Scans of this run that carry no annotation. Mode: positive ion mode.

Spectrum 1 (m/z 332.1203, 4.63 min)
{"mz": [191.000, 207.032, 209.009, 223.064, 224.063, 224.985, 225.045, 227.044, 283.026, 299.064], "rel": [19, 91, 23, 100, 32, 18, 72, 21, 17, 60]}

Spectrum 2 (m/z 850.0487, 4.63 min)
{"mz": [123.039, 227.925, 245.937, 320.921, 543.972, 563.958, 675.982, 807.998, 809.005, 850.048], "rel": [6, 11, 7, 7, 6, 6, 9, 100, 14, 8]}

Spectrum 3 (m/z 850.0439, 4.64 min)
{"mz": [112.089, 227.928, 237.108, 328.975, 372.065, 675.988, 807.930, 808.000, 809.001, 850.054], "rel": [4, 8, 4, 5, 5, 9, 5, 100, 17, 15]}

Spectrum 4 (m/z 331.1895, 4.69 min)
{"mz": [183.066, 186.028, 190.998, 207.030, 209.005, 223.064, 225.043, 226.042, 276.160, 299.068], "rel": [14, 16, 19, 55, 15, 100, 59, 28, 26, 16]}

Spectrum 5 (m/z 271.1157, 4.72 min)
{"mz": [111.065, 132.964, 157.088, 163.078, 172.057, 198.079, 202.060, 209.078, 213.017, 252.133], "rel": [32, 33, 100, 34, 36, 42, 39, 36, 39, 33]}

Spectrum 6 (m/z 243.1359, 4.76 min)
{"mz": [83.081, 95.046, 113.055, 115.076, 123.077, 157.018, 179.874, 215.027, 215.073, 243.136], "rel": [6, 7, 7, 10, 6, 9, 10, 7, 7, 100]}

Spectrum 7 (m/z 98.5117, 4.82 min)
{"mz": [83.995, 87.004, 88.000, 96.007], "rel": [5, 100, 17, 5]}

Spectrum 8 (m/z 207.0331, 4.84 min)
{"mz": [139.111, 149.007, 151.023, 171.030, 174.896, 191.003, 191.066, 192.005, 194.014, 207.033], "rel": [21, 24, 41, 27, 28, 90, 23, 24, 26, 100]}

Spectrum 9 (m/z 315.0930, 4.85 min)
{"mz": [191.001, 207.032, 209.010, 223.064, 224.064, 225.043, 226.043, 281.052, 299.062, 300.061], "rel": [23, 54, 17, 100, 20, 61, 10, 13, 31, 10]}

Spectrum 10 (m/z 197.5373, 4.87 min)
{"mz": [75.027, 130.985, 133.015, 148.999, 177.024, 178.011, 186.030, 187.026, 195.034, 196.027], "rel": [25, 43, 14, 13, 21, 19, 66, 34, 100, 30]}

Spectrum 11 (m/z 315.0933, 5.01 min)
{"mz": [191.001, 207.033, 208.035, 209.013, 223.064, 224.064, 225.044, 226.044, 281.051, 299.064], "rel": [51, 72, 18, 26, 73, 18, 100, 13, 14, 18]}

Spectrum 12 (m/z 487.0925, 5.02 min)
{"mz": [123.080, 165.059, 239.092, 239.112, 261.072, 283.112, 329.092, 432.460, 485.108, 487.096], "rel": [18, 10, 10, 9, 10, 12, 10, 10, 18, 100]}

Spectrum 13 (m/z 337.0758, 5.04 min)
{"mz": [85.989, 93.067, 193.095, 209.076, 227.065, 299.056, 313.169, 335.148, 335.210, 337.074], "rel": [9, 8, 9, 12, 8, 20, 9, 9, 10, 100]}

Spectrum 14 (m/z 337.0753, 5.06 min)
{"mz": [107.084, 123.041, 159.111, 193.127, 266.994, 272.025, 275.145, 335.187, 335.223, 337.076], "rel": [9, 17, 9, 11, 10, 8, 11, 22, 11, 100]}

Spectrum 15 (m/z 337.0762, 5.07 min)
{"mz": [123.118, 143.097, 149.130, 163.107, 181.082, 211.149, 238.161, 265.021, 335.219, 337.076], "rel": [12, 12, 11, 10, 10, 14, 14, 15, 12, 100]}

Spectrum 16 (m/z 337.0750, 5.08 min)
{"mz": [123.042, 145.052, 147.033, 191.003, 217.125, 279.162, 319.162, 335.146, 335.224, 337.076], "rel": [9, 5, 6, 5, 5, 6, 5, 8, 10, 100]}

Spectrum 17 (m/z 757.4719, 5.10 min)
{"mz": [139.006, 199.091, 243.117, 253.106, 271.167, 367.188, 384.183, 386.207, 753.523, 757.468], "rel": [3, 3, 5, 3, 3, 3, 3, 3, 3, 100]}

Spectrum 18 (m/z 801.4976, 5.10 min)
{"mz": [141.053, 215.093, 233.161, 327.160, 345.192, 349.962, 463.257, 519.730, 729.399, 801.498], "rel": [4, 5, 3, 4, 4, 3, 4, 3, 3, 100]}

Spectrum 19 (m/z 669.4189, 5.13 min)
{"mz": [95.085, 99.043, 123.042, 123.095, 209.120, 290.914, 329.148, 355.182, 472.979, 669.420], "rel": [3, 3, 4, 3, 4, 3, 3, 4, 4, 100]}

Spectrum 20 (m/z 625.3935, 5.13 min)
{"mz": [139.009, 227.924, 287.943, 290.926, 477.987, 540.009, 558.028, 622.031, 623.031, 625.391], "rel": [8, 6, 5, 6, 10, 6, 6, 84, 16, 100]}

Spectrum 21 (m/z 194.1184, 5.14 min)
{"mz": [82.028, 106.997, 125.034, 134.109, 138.050, 152.942, 175.113, 176.043, 177.033, 194.116], "rel": [13, 18, 14, 17, 13, 13, 13, 14, 16, 100]}

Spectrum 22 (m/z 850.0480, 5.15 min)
{"mz": [227.924, 228.909, 248.911, 299.940, 309.976, 317.942, 675.984, 807.997, 808.994, 850.049], "rel": [6, 8, 8, 8, 7, 6, 12, 100, 12, 8]}

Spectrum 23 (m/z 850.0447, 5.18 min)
{"mz": [227.923, 233.901, 248.915, 348.969, 543.954, 563.965, 675.976, 807.997, 808.994, 850.047], "rel": [8, 9, 12, 7, 18, 7, 9, 100, 13, 10]}

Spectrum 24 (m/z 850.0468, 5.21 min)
{"mz": [212.915, 236.962, 245.936, 246.923, 278.107, 364.226, 460.988, 675.978, 808.002, 809.006], "rel": [18, 10, 10, 8, 6, 7, 7, 12, 100, 15]}

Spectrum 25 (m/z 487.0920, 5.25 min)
{"mz": [97.065, 113.060, 137.055, 258.994, 365.155, 401.168, 419.170, 442.189, 485.272, 487.092], "rel": [7, 7, 8, 8, 7, 7, 7, 6, 9, 100]}

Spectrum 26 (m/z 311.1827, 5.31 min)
{"mz": [81.068, 175.106, 181.090, 191.002, 207.032, 209.014, 216.129, 225.039, 309.137, 311.187], "rel": [9, 14, 11, 43, 18, 11, 11, 16, 22, 100]}

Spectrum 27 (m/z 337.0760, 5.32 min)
{"mz": [125.028, 133.011, 139.006, 157.025, 165.095, 193.084, 209.045, 281.048, 335.126, 337.077], "rel": [16, 12, 17, 14, 13, 16, 14, 17, 46, 100]}

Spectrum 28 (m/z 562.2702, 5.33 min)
{"mz": [95.084, 244.087, 273.000, 283.263, 284.269, 324.035, 482.312, 483.323, 485.322, 562.276], "rel": [5, 6, 4, 100, 27, 3, 18, 11, 4, 12]}

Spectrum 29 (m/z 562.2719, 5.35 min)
{"mz": [99.043, 123.040, 181.122, 283.264, 284.269, 324.040, 482.316, 483.315, 484.319, 562.279], "rel": [5, 7, 3, 100, 14, 4, 33, 6, 4, 8]}

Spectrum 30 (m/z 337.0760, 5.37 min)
{"mz": [119.088, 123.042, 123.079, 139.077, 141.052, 223.093, 295.044, 305.727, 335.182, 337.073], "rel": [17, 15, 14, 17, 13, 19, 15, 14, 40, 100]}

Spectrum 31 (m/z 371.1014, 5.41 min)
{"mz": [91.057, 250.968, 266.999, 268.980, 285.011, 286.012, 299.063, 355.071, 356.070, 357.066], "rel": [15, 15, 44, 26, 67, 14, 14, 100, 32, 18]}

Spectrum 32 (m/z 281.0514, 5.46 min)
{"mz": [191.001, 205.017, 207.029, 209.010, 225.045, 248.987, 265.020, 266.019, 266.999, 281.051], "rel": [41, 23, 22, 21, 11, 51, 57, 12, 61, 100]}

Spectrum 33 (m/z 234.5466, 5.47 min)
{"mz": [130.980, 133.029, 188.968, 206.986, 214.036, 223.037, 224.037, 225.032, 232.043, 233.043], "rel": [8, 4, 11, 4, 18, 100, 19, 5, 9, 6]}

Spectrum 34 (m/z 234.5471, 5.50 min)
{"mz": [93.035, 124.115, 138.953, 149.049, 207.032, 214.036, 223.039, 224.037, 224.997, 232.042], "rel": [6, 7, 6, 6, 11, 9, 100, 29, 7, 10]}

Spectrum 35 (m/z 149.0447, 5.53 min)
{"mz": [91.052, 92.058, 93.037, 109.099, 109.942, 121.100, 121.980, 124.040, 133.016, 149.046], "rel": [11, 13, 13, 7, 8, 8, 12, 9, 44, 100]}

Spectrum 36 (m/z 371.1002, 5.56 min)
{"mz": [91.057, 149.045, 265.020, 267.001, 268.005, 268.993, 285.008, 355.069, 356.071, 369.185], "rel": [30, 26, 28, 37, 22, 27, 91, 100, 85, 37]}

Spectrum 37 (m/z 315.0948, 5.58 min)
{"mz": [191.001, 207.032, 208.035, 209.014, 223.064, 224.065, 225.043, 227.042, 281.052, 299.063], "rel": [19, 41, 8, 8, 100, 17, 78, 16, 12, 21]}

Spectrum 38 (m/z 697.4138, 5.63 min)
{"mz": [97.061, 123.043, 131.069, 193.089, 333.222, 337.194, 455.192, 511.107, 694.473, 697.415], "rel": [5, 5, 5, 4, 4, 4, 3, 4, 4, 100]}

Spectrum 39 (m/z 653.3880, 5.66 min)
{"mz": [123.041, 137.060, 178.023, 211.091, 215.008, 265.152, 385.191, 520.471, 651.458, 653.388], "rel": [6, 6, 5, 4, 4, 5, 5, 7, 9, 100]}

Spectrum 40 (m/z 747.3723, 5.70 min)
{"mz": [162.105, 195.084, 211.079, 298.100, 329.167, 518.290, 519.283, 537.303, 568.286, 747.376], "rel": [5, 4, 8, 3, 2, 4, 3, 3, 4, 100]}

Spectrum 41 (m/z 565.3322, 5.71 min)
{"mz": [99.044, 137.095, 179.031, 199.060, 207.095, 211.013, 293.150, 311.144, 453.209, 565.336], "rel": [5, 5, 6, 6, 5, 6, 7, 6, 6, 100]}

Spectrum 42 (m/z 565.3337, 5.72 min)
{"mz": [123.042, 124.044, 126.046, 151.067, 209.080, 213.038, 230.026, 369.112, 453.232, 565.334], "rel": [13, 6, 6, 7, 6, 7, 6, 7, 6, 100]}

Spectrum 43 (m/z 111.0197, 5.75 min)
{"mz": [77.999, 82.997, 87.004, 88.004, 96.009, 97.008, 98.010, 99.014, 100.010, 105.015], "rel": [39, 18, 100, 62, 32, 22, 19, 25, 22, 14]}

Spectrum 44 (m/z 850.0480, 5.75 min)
{"mz": [123.041, 175.984, 181.082, 227.927, 228.913, 245.933, 694.012, 807.995, 809.005, 850.044], "rel": [10, 10, 7, 12, 10, 11, 7, 100, 18, 15]}

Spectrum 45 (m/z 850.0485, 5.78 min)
{"mz": [139.004, 212.915, 227.925, 299.923, 543.953, 583.973, 675.980, 808.005, 809.000, 850.052], "rel": [6, 6, 10, 8, 6, 6, 9, 100, 18, 21]}

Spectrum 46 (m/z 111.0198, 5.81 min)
{"mz": [77.997, 79.000, 83.994, 87.003, 88.004, 96.009, 97.008, 97.030, 97.997, 98.997], "rel": [34, 14, 13, 100, 89, 14, 52, 17, 24, 32]}

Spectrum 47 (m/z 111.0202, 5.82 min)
{"mz": [77.998, 78.999, 82.997, 87.003, 88.004, 89.002, 96.008, 97.009, 98.004, 99.012], "rel": [28, 12, 16, 100, 10, 10, 45, 25, 21, 27]}

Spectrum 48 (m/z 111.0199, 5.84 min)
{"mz": [77.998, 78.997, 82.998, 87.004, 88.005, 96.010, 97.009, 99.012, 100.013, 107.013], "rel": [36, 15, 16, 100, 26, 31, 14, 16, 16, 13]}

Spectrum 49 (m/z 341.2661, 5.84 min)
{"mz": [84.081, 86.096, 123.042, 127.034, 137.057, 145.053, 149.061, 255.120, 339.244, 341.264], "rel": [8, 8, 9, 8, 11, 10, 10, 12, 8, 100]}

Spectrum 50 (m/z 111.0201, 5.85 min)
{"mz": [77.999, 79.000, 82.998, 87.003, 88.004, 90.008, 96.008, 97.010, 99.014, 106.014], "rel": [61, 17, 20, 100, 31, 16, 28, 25, 35, 15]}

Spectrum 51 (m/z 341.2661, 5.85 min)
{"mz": [123.041, 150.058, 153.022, 153.089, 209.078, 211.092, 245.072, 253.153, 339.146, 341.267], "rel": [20, 9, 13, 9, 10, 9, 13, 9, 10, 100]}

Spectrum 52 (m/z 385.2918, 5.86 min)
{"mz": [133.012, 149.049, 191.001, 207.033, 209.014, 223.064, 225.043, 281.050, 299.063, 385.294], "rel": [19, 20, 79, 90, 28, 75, 100, 36, 54, 31]}

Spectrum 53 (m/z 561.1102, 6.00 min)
{"mz": [97.062, 139.007, 207.083, 213.037, 251.020, 272.037, 409.093, 443.225, 498.476, 561.111], "rel": [7, 8, 4, 4, 4, 4, 4, 4, 5, 100]}

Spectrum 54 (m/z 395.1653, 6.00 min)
{"mz": [88.018, 111.081, 210.027, 223.037, 225.082, 236.081, 241.035, 307.262, 393.301, 395.166], "rel": [6, 7, 8, 7, 11, 7, 8, 7, 10, 100]}

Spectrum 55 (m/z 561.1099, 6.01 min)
{"mz": [95.086, 121.064, 123.040, 181.084, 256.143, 274.920, 307.296, 315.038, 559.130, 561.109], "rel": [6, 5, 7, 5, 5, 7, 6, 5, 9, 100]}

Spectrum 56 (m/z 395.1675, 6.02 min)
{"mz": [128.118, 194.990, 195.095, 205.089, 209.077, 211.090, 227.059, 242.127, 393.257, 395.162], "rel": [12, 15, 13, 12, 16, 17, 14, 13, 14, 100]}

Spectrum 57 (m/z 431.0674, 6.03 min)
{"mz": [311.301, 326.972, 327.964, 344.972, 345.980, 346.981, 355.071, 415.040, 416.035, 417.039], "rel": [24, 41, 21, 83, 16, 29, 27, 100, 27, 25]}

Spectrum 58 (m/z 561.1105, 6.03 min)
{"mz": [99.080, 113.056, 155.073, 207.022, 237.081, 307.152, 312.091, 313.158, 558.318, 561.113], "rel": [8, 10, 8, 9, 10, 8, 10, 9, 8, 100]}

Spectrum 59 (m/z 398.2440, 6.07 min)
{"mz": [79.054, 123.082, 158.055, 167.119, 209.080, 224.038, 281.177, 328.003, 352.020, 396.234], "rel": [79, 82, 64, 61, 100, 62, 73, 61, 64, 67]}

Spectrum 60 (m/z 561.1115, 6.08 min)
{"mz": [97.066, 121.064, 250.965, 271.122, 277.146, 298.176, 300.059, 305.208, 411.227, 561.109], "rel": [14, 10, 9, 10, 9, 11, 12, 9, 10, 100]}

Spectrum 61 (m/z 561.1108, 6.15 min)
{"mz": [107.087, 120.081, 167.068, 207.073, 281.148, 283.124, 357.070, 401.192, 559.282, 561.111], "rel": [6, 6, 6, 6, 6, 6, 9, 6, 10, 100]}

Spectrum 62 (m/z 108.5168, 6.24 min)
{"mz": [77.999, 81.996, 87.003, 98.014, 99.947], "rel": [22, 7, 100, 7, 9]}

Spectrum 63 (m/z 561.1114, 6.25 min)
{"mz": [97.064, 109.102, 169.022, 209.075, 251.096, 285.010, 297.176, 299.256, 439.274, 561.110], "rel": [5, 5, 6, 5, 6, 5, 5, 6, 6, 100]}

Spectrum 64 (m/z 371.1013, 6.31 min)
{"mz": [250.968, 266.999, 268.979, 281.051, 285.010, 286.009, 299.062, 355.071, 356.071, 357.069], "rel": [14, 50, 17, 13, 72, 14, 14, 100, 29, 20]}

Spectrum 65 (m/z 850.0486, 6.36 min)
{"mz": [218.000, 245.940, 250.913, 253.108, 471.966, 563.971, 675.981, 808.001, 809.007, 846.438], "rel": [7, 8, 7, 7, 8, 13, 21, 100, 21, 7]}

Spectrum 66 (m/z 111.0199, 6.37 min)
{"mz": [77.999, 78.999, 83.996, 84.997, 87.003, 88.004, 89.000, 96.012, 97.010, 98.001], "rel": [22, 80, 29, 15, 79, 100, 35, 15, 58, 48]}

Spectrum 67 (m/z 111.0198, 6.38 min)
{"mz": [77.998, 79.000, 83.995, 87.004, 88.004, 96.009, 97.010, 98.002, 100.011, 106.014], "rel": [36, 31, 23, 77, 100, 41, 36, 48, 37, 23]}

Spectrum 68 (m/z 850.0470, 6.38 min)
{"mz": [212.916, 227.925, 248.921, 319.930, 563.961, 675.972, 808.000, 809.011, 847.424, 850.037], "rel": [6, 9, 7, 9, 7, 7, 100, 16, 8, 16]}

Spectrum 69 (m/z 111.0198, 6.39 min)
{"mz": [77.997, 78.998, 82.996, 87.003, 88.005, 96.011, 97.008, 98.004, 99.013, 100.013], "rel": [43, 21, 16, 82, 86, 24, 100, 21, 22, 28]}

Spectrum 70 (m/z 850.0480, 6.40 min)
{"mz": [139.003, 227.926, 228.908, 229.926, 245.936, 563.967, 675.984, 807.999, 808.088, 809.013], "rel": [6, 8, 9, 7, 13, 12, 11, 100, 5, 9]}

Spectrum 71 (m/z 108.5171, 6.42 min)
{"mz": [76.999, 77.998, 86.005, 87.004, 89.005, 89.949, 95.010, 96.010, 98.014, 98.948], "rel": [10, 45, 16, 100, 3, 9, 10, 30, 37, 6]}

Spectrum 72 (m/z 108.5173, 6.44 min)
{"mz": [77.000, 78.000, 78.997, 82.997, 85.005, 87.004, 96.996, 98.015], "rel": [5, 59, 13, 19, 12, 100, 12, 12]}

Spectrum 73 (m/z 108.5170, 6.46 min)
{"mz": [77.998, 81.069, 81.996, 82.996, 85.006, 87.003, 96.009, 97.949, 99.950, 106.998], "rel": [37, 52, 25, 36, 28, 100, 44, 35, 26, 20]}

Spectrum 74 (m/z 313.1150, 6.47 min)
{"mz": [191.001, 207.033, 223.067, 225.044, 265.021, 267.001, 281.053, 283.034, 299.062, 300.064], "rel": [40, 21, 24, 53, 24, 32, 45, 32, 100, 21]}

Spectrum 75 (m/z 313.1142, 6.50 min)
{"mz": [191.000, 207.034, 225.043, 248.989, 281.051, 282.055, 283.033, 299.062, 300.063, 301.058], "rel": [8, 10, 15, 6, 39, 8, 11, 100, 28, 15]}

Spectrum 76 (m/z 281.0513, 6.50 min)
{"mz": [85.099, 190.999, 207.034, 210.993, 223.024, 225.040, 248.987, 265.021, 267.002, 281.051], "rel": [12, 29, 25, 12, 12, 22, 48, 38, 55, 100]}

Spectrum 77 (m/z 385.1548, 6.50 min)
{"mz": [147.066, 149.045, 167.056, 190.998, 207.033, 223.063, 225.043, 248.986, 267.002, 299.060], "rel": [100, 87, 38, 64, 61, 54, 87, 40, 38, 65]}

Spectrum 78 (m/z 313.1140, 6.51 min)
{"mz": [191.001, 207.033, 225.043, 248.988, 265.020, 267.000, 281.052, 282.053, 299.062, 300.063], "rel": [16, 18, 27, 13, 17, 18, 33, 14, 100, 23]}

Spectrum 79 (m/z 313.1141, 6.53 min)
{"mz": [191.001, 207.034, 223.065, 225.042, 248.986, 265.020, 267.000, 281.053, 299.062, 300.065], "rel": [18, 23, 35, 30, 16, 19, 24, 44, 100, 43]}

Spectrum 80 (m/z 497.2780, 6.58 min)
{"mz": [95.090, 135.042, 137.055, 153.089, 190.955, 253.112, 385.282, 436.154, 494.269, 497.282], "rel": [10, 6, 8, 11, 7, 8, 7, 6, 7, 100]}

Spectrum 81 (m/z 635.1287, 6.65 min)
{"mz": [95.087, 109.062, 123.042, 197.074, 207.102, 225.044, 357.065, 633.347, 633.474, 635.129], "rel": [6, 5, 7, 10, 5, 8, 6, 9, 6, 100]}

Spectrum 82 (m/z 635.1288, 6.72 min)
{"mz": [123.046, 219.142, 269.145, 297.086, 309.130, 383.182, 479.213, 565.928, 633.347, 635.132], "rel": [6, 5, 5, 7, 5, 5, 5, 5, 5, 100]}

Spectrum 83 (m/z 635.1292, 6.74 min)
{"mz": [99.044, 123.040, 125.017, 133.083, 137.058, 151.149, 166.071, 278.187, 632.046, 635.130], "rel": [10, 13, 7, 7, 7, 7, 7, 7, 9, 100]}

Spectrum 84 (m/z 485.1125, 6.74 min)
{"mz": [95.007, 123.041, 165.092, 182.089, 197.080, 209.028, 209.077, 306.148, 327.177, 485.113], "rel": [6, 6, 8, 5, 9, 6, 6, 6, 5, 100]}

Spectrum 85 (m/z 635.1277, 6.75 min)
{"mz": [97.065, 123.043, 131.069, 141.093, 169.095, 197.076, 329.156, 574.426, 633.313, 635.131], "rel": [9, 11, 9, 7, 6, 7, 8, 5, 7, 100]}

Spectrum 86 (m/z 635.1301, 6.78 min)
{"mz": [121.076, 173.110, 227.049, 265.180, 267.126, 269.138, 373.189, 632.329, 633.350, 635.132], "rel": [7, 7, 9, 8, 7, 8, 8, 7, 8, 100]}

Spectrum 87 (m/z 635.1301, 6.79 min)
{"mz": [87.081, 123.045, 137.102, 193.088, 211.094, 266.991, 347.178, 583.458, 633.426, 635.125], "rel": [9, 12, 9, 18, 20, 9, 10, 9, 11, 100]}

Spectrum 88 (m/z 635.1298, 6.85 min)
{"mz": [96.077, 139.007, 206.026, 208.034, 212.015, 286.008, 357.056, 431.089, 633.312, 635.129], "rel": [3, 4, 3, 4, 3, 6, 4, 7, 4, 100]}

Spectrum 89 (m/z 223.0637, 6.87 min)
{"mz": [140.955, 175.977, 177.085, 182.963, 190.998, 193.001, 207.031, 208.035, 209.010, 223.066], "rel": [8, 19, 9, 16, 24, 11, 78, 23, 17, 100]}

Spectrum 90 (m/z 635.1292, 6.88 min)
{"mz": [123.041, 225.060, 255.120, 263.163, 329.167, 354.998, 632.299, 633.368, 633.470, 635.131], "rel": [3, 3, 3, 3, 6, 3, 4, 4, 4, 100]}

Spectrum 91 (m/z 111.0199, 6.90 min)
{"mz": [77.998, 78.998, 79.997, 83.996, 87.003, 88.004, 89.001, 97.009, 98.004, 106.014], "rel": [16, 25, 14, 17, 46, 100, 24, 72, 19, 17]}

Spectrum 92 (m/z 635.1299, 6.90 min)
{"mz": [123.039, 197.077, 211.098, 231.127, 272.968, 294.085, 327.146, 331.999, 633.324, 635.130], "rel": [8, 11, 6, 6, 6, 6, 8, 6, 6, 100]}

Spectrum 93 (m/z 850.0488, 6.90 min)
{"mz": [123.041, 227.924, 238.108, 251.122, 255.125, 563.959, 676.001, 807.687, 808.002, 809.012], "rel": [16, 14, 8, 7, 11, 7, 9, 7, 100, 21]}

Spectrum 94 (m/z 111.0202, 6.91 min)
{"mz": [77.997, 78.999, 87.004, 88.004, 97.009, 98.006, 99.012, 100.014, 106.013, 109.017], "rel": [21, 50, 33, 95, 100, 24, 11, 32, 14, 12]}

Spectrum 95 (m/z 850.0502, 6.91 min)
{"mz": [111.976, 221.116, 228.910, 246.920, 319.944, 329.932, 808.001, 808.997, 846.534, 850.056], "rel": [8, 9, 12, 7, 11, 8, 100, 13, 7, 13]}

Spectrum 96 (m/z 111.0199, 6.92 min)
{"mz": [78.999, 83.997, 87.003, 88.004, 89.001, 96.008, 97.009, 98.003, 98.997, 106.013], "rel": [47, 24, 44, 100, 26, 20, 58, 24, 18, 25]}

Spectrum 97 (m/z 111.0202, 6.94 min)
{"mz": [77.998, 78.999, 83.997, 87.004, 88.004, 89.001, 96.009, 97.009, 98.000, 100.012], "rel": [14, 48, 20, 26, 100, 25, 13, 81, 28, 30]}

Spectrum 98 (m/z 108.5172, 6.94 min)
{"mz": [77.996, 82.063, 82.995, 87.004, 97.001, 98.015], "rel": [17, 16, 37, 100, 33, 18]}

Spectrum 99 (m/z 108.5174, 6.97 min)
{"mz": [77.000, 77.997, 81.997, 82.996, 86.003, 87.004, 90.948, 96.006, 97.016, 98.012], "rel": [14, 47, 11, 15, 12, 100, 12, 36, 13, 11]}

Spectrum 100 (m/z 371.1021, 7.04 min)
{"mz": [91.056, 250.967, 267.001, 268.979, 285.011, 286.015, 355.071, 356.074, 357.066, 369.192], "rel": [34, 19, 35, 19, 64, 16, 100, 47, 31, 20]}

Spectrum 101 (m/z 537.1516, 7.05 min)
{"mz": [190.999, 207.031, 223.064, 225.043, 266.999, 281.051, 285.009, 355.070, 356.069, 371.101], "rel": [23, 39, 65, 49, 26, 37, 31, 100, 28, 49]}

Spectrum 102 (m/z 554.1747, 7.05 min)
{"mz": [207.032, 223.064, 224.065, 225.043, 266.996, 281.051, 299.064, 355.069, 356.076, 371.103], "rel": [72, 92, 27, 58, 28, 41, 39, 100, 30, 67]}

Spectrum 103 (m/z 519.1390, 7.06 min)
{"mz": [147.066, 149.044, 167.055, 265.021, 281.051, 282.054, 299.062, 300.062, 344.977, 415.038], "rel": [43, 56, 20, 23, 57, 20, 100, 30, 25, 40]}

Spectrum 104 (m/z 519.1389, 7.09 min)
{"mz": [147.065, 149.045, 248.988, 265.020, 281.051, 299.062, 300.063, 326.965, 344.978, 415.037], "rel": [34, 44, 16, 19, 44, 100, 25, 16, 26, 33]}

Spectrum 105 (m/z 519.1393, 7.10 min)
{"mz": [147.065, 149.044, 167.056, 281.051, 282.050, 299.061, 300.063, 326.967, 344.973, 415.039], "rel": [30, 45, 25, 48, 12, 100, 19, 16, 14, 33]}

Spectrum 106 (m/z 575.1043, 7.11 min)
{"mz": [123.038, 123.118, 207.034, 211.092, 281.050, 300.063, 503.110, 573.282, 573.395, 575.100], "rel": [36, 30, 30, 31, 34, 28, 33, 29, 44, 100]}

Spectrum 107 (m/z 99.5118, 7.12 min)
{"mz": [79.016, 79.996, 83.937, 87.003, 88.006, 89.000, 91.986, 97.999], "rel": [35, 32, 30, 100, 63, 30, 36, 41]}

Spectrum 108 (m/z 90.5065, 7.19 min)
{"mz": [74.999, 77.998, 79.000, 82.996, 83.997, 87.006, 88.004, 88.055], "rel": [9, 6, 30, 28, 18, 20, 100, 10]}

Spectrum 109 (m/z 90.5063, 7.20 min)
{"mz": [78.002, 78.978, 78.999, 79.996, 83.993, 87.003, 88.004, 88.056, 89.004], "rel": [25, 9, 46, 9, 8, 41, 100, 15, 11]}

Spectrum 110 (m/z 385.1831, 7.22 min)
{"mz": [123.042, 137.060, 151.075, 191.003, 207.033, 225.042, 255.128, 299.062, 338.344, 385.181], "rel": [30, 30, 27, 47, 46, 100, 47, 39, 35, 77]}

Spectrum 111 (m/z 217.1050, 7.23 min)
{"mz": [81.070, 97.064, 122.973, 133.931, 141.988, 154.059, 157.040, 174.956, 189.954, 217.105], "rel": [7, 15, 11, 30, 12, 11, 11, 11, 6, 100]}

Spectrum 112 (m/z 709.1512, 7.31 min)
{"mz": [111.080, 123.042, 137.060, 139.073, 299.075, 300.067, 403.190, 579.981, 706.522, 709.148], "rel": [7, 12, 7, 7, 7, 6, 12, 7, 6, 100]}

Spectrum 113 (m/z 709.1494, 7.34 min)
{"mz": [165.053, 181.084, 207.148, 235.092, 326.988, 329.161, 345.148, 705.492, 707.422, 709.150], "rel": [13, 10, 8, 7, 7, 10, 9, 12, 7, 100]}

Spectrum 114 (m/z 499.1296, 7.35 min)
{"mz": [97.063, 123.040, 195.101, 209.079, 227.045, 251.123, 361.032, 431.077, 450.421, 499.128], "rel": [7, 13, 8, 7, 7, 5, 7, 6, 5, 100]}

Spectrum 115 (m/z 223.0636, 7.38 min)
{"mz": [133.017, 156.981, 183.958, 191.000, 200.973, 207.031, 208.034, 209.015, 210.011, 223.065], "rel": [18, 25, 17, 28, 23, 66, 61, 55, 17, 100]}

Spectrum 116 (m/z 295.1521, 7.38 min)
{"mz": [75.026, 123.039, 181.084, 225.040, 248.995, 249.158, 265.021, 281.059, 282.044, 283.031], "rel": [54, 38, 58, 52, 37, 39, 100, 43, 68, 57]}

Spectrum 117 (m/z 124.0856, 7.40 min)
{"mz": [81.069, 93.070, 98.939, 98.959, 103.955, 105.071, 111.943, 115.964, 116.971, 124.087], "rel": [13, 8, 5, 8, 7, 7, 5, 59, 17, 100]}

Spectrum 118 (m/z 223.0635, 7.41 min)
{"mz": [139.924, 156.983, 182.962, 191.000, 192.001, 200.969, 207.033, 208.036, 209.009, 223.065], "rel": [11, 11, 38, 51, 19, 30, 100, 17, 18, 96]}

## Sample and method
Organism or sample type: Eggerthella lenta
MS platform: maXis
Preparation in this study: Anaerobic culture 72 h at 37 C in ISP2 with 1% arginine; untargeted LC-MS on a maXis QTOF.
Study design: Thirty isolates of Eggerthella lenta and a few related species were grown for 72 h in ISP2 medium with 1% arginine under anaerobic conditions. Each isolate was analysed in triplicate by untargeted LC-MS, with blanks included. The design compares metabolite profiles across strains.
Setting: anaerobic, 37 C
Method: maXis
Medium: ISP2 with 1% arginine
Time: 72 h
Strain: MR1n12
Project: UCSF E lenta cultures of 30 isolates
Accession: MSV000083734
